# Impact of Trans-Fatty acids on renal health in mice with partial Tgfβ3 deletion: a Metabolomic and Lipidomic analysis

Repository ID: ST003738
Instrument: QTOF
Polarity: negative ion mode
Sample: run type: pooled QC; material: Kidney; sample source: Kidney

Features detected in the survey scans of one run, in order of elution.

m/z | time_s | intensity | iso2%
248.963 | 782 | 1.3e3 | -
239.905 | 783 | 1.1e3 | -
256.952 | 783 | 1.0e3 | -
104.929 | 784 | 1.3e3 | -
836.543 | 785 | 1.5e3 | -
810.516 | 786 | 1.8e3 | -
386.983 | 786 | 1.4e3 | -
694.481 | 787 | 1.8e3 | -
456.008 | 787 | 1.1e3 | -
534.020 | 788 | 2.1e3 | -
255.942 | 789 | 1.4e3 | -
768.497 | 790 | 1.3e3 | -
164.929 | 790 | 1.2e3 | -
788.524 | 791 | 3.1e3 | -
460.002 | 791 | 2.4e3 | -
746.046 | 792 | 1.3e3 | -
420.847 | 792 | 1.3e3 | -
145.897 | 792 | 1.0e3 | -
806.539 | 793 | 1.3e3 | -
225.005 | 793 | 1.0e3 | -
688.492 | 794 | 3.5e3 | -
352.860 | 794 | 2.7e3 | -
898.559 | 795 | 3.5e3 | -
854.495 | 795 | 2.2e3 | -
832.544 | 795 | 1.2e3 | -
370.003 | 797 | 3.4e3 | -
895.083 | 797 | 1.3e3 | -
689.496 | 798 | 1.7e3 | -
198.892 | 798 | 1.0e3 | -
942.546 | 799 | 1.6e3 | -
873.158 | 799 | 1.4e3 | -
295.993 | 800 | 2.1e3 | -
868.534 | 800 | 1.8e3 | -
682.057 | 800 | 1.7e3 | -
877.551 | 800 | 1.2e3 | -
952.106 | 800 | 1.2e3 | -
235.926 | 801 | 2.9e3 | -
832.502 | 801 | 1.0e3 | -
518.039 | 801 | 9.9e2 | -
812.540 | 802 | 1.4e3 | -
129.867 | 802 | 1.2e3 | -
765.520 | 803 | 1.4e3 | -
869.536 | 804 | 1.8e3 | -
608.039 | 804 | 1.7e3 | -
256.953 | 804 | 1.1e3 | -
895.594 | 805 | 1.3e3 | -
893.087 | 806 | 1.7e3 | -
679.431 | 806 | 1.7e3 | -
243.890 | 806 | 1.2e3 | -
164.895 | 806 | 1.1e3 | -
426.891 | 806 | 1.0e3 | -
652.475 | 807 | 2.9e3 | -
664.448 | 807 | 2.9e3 | 68
650.497 | 807 | 2.8e3 | -
661.370 | 807 | 1.8e3 | 76
749.415 | 807 | 1.6e3 | -
793.507 | 809 | 2.2e3 | -
784.548 | 809 | 1.6e3 | -
159.894 | 809 | 1.2e3 | -
822.559 | 809 | 1.1e3 | -
160.842 | 810 | 1.3e3 | -
147.965 | 811 | 2.5e3 | -
748.518 | 811 | 1.3e3 | -
797.535 | 811 | 1.0e3 | -
199.900 | 812 | 2.4e3 | -
761.578 | 813 | 3.5e3 | -
201.897 | 813 | 1.1e3 | -
954.102 | 814 | 1.0e3 | -
789.534 | 815 | 1.2e3 | -
813.492 | 815 | 1.1e3 | -
158.892 | 815 | 1.0e3 | -
913.521 | 815 | 1.0e3 | -
907.533 | 816 | 2.8e3 | 31
894.083 | 816 | 2.1e3 | -
822.544 | 816 | 1.4e3 | -
791.588 | 816 | 1.3e3 | -
953.496 | 816 | 1.3e3 | -
846.539 | 816 | 1.2e3 | -
248.966 | 816 | 1.1e3 | -
892.086 | 817 | 2.4e3 | -
905.111 | 818 | 2.5e3 | -
845.535 | 819 | 2.9e3 | -
990.029 | 819 | 2.3e3 | -
779.555 | 819 | 2.3e3 | -
760.549 | 820 | 2.2e3 | -
821.535 | 820 | 2.2e3 | -
137.899 | 820 | 1.7e3 | -
927.517 | 820 | 1.1e3 | -
1013.031 | 820 | 1.1e3 | -
744.497 | 821 | 3.4e3 | -
888.122 | 821 | 1.8e3 | -
889.123 | 821 | 1.6e3 | 48
966.471 | 821 | 1.1e3 | -
907.431 | 822 | 3.1e3 | -
898.483 | 822 | 3.0e3 | -
105.014 | 822 | 2.7e3 | -
981.515 | 823 | 1.8e3 | -
922.485 | 823 | 1.6e3 | 67
976.424 | 823 | 1.6e3 | 62
1054.521 | 823 | 1.4e3 | -
893.462 | 823 | 1.3e3 | -
892.467 | 823 | 1.3e3 | -
253.919 | 824 | 2.7e3 | -
163.923 | 824 | 2.3e3 | -
1064.477 | 824 | 1.9e3 | -
903.535 | 824 | 1.7e3 | -
221.025 | 824 | 1.7e3 | -
886.541 | 824 | 1.7e3 | -
860.474 | 824 | 1.3e3 | -
1132.464 | 824 | 1.2e3 | -
1177.458 | 824 | 1.0e3 | -
840.530 | 825 | 3.0e3 | 48
299.029 | 825 | 1.3e3 | -
952.518 | 825 | 1.2e3 | -
921.556 | 825 | 1.0e3 | -
1048.499 | 826 | 1.7e3 | -
1055.531 | 826 | 1.3e3 | -
717.523 | 826 | 1.3e3 | -
151.923 | 826 | 1.0e3 | -
902.535 | 827 | 3.1e3 | -
1066.478 | 827 | 1.3e3 | -
108.989 | 827 | 1.3e3 | -
341.108 | 827 | 9.9e2 | -
980.512 | 828 | 3.1e3 | -
980.937 | 828 | 2.8e3 | -
1000.497 | 828 | 1.6e3 | -
1109.470 | 828 | 1.2e3 | -
860.438 | 828 | 1.1e3 | -
951.513 | 829 | 1.9e3 | -
859.433 | 830 | 1.1e3 | -
886.521 | 831 | 1.5e3 | -
965.530 | 831 | 1.0e3 | -
854.526 | 832 | 2.1e3 | -
838.433 | 832 | 1.3e3 | -
743.539 | 833 | 2.7e3 | -
736.549 | 833 | 2.2e3 | -
868.465 | 833 | 1.8e3 | -
949.493 | 833 | 1.5e3 | -
925.441 | 833 | 1.3e3 | -
255.233 | 833 | 1.2e3 | -
952.425 | 834 | 2.2e3 | -
869.458 | 834 | 1.7e3 | -
932.512 | 834 | 1.7e3 | -
872.476 | 834 | 1.2e3 | -
1024.931 | 834 | 1.1e3 | -
720.496 | 835 | 2.8e3 | -
303.233 | 835 | 1.6e3 | -
942.471 | 835 | 1.3e3 | -
855.529 | 835 | 1.1e3 | -
773.532 | 836 | 3.6e3 | -
939.537 | 836 | 1.8e3 | -
836.480 | 836 | 1.5e3 | -
331.983 | 836 | 9.8e2 | -
948.490 | 837 | 2.6e3 | -
951.419 | 837 | 1.9e3 | -
937.608 | 837 | 1.8e3 | -
1000.041 | 837 | 1.5e3 | -
1023.046 | 837 | 1.0e3 | -
820.546 | 837 | 9.9e2 | -
817.535 | 838 | 1.4e3 | -
888.436 | 838 | 1.3e3 | -
879.530 | 838 | 1.3e3 | -
1017.483 | 838 | 1.2e3 | -
1041.485 | 838 | 1.1e3 | -
1001.509 | 838 | 1.1e3 | -
927.425 | 838 | 1.0e3 | -
1003.510 | 839 | 3.6e3 | -
1000.527 | 839 | 2.0e3 | -
832.553 | 839 | 1.1e3 | -
972.490 | 840 | 3.7e3 | -
804.478 | 840 | 1.9e3 | -
1030.520 | 840 | 1.2e3 | -
239.904 | 840 | 1.2e3 | -
938.608 | 840 | 1.2e3 | -
1085.472 | 840 | 1.1e3 | -
989.513 | 840 | 1.1e3 | -
819.542 | 841 | 1.7e3 | -
940.538 | 841 | 1.4e3 | -
962.534 | 842 | 3.6e3 | -
938.534 | 842 | 3.1e3 | -
816.532 | 842 | 2.4e3 | -
1040.479 | 842 | 1.7e3 | -
123.004 | 842 | 1.1e3 | -
957.516 | 842 | 1.1e3 | -
1007.530 | 842 | 1.1e3 | -
1024.503 | 842 | 1.1e3 | -
584.525 | 843 | 2.8e3 | -
758.498 | 843 | 2.7e3 | -
878.527 | 844 | 2.3e3 | -
974.492 | 844 | 2.3e3 | -
683.443 | 844 | 1.3e3 | -
1016.479 | 845 | 1.4e3 | -
794.529 | 845 | 1.2e3 | -
696.497 | 845 | 1.1e3 | -
1061.473 | 845 | 9.9e2 | -
837.554 | 846 | 1.2e3 | -
1042.483 | 846 | 1.2e3 | -
431.977 | 846 | 1.2e3 | -
975.499 | 847 | 1.6e3 | -
243.889 | 847 | 1.2e3 | -
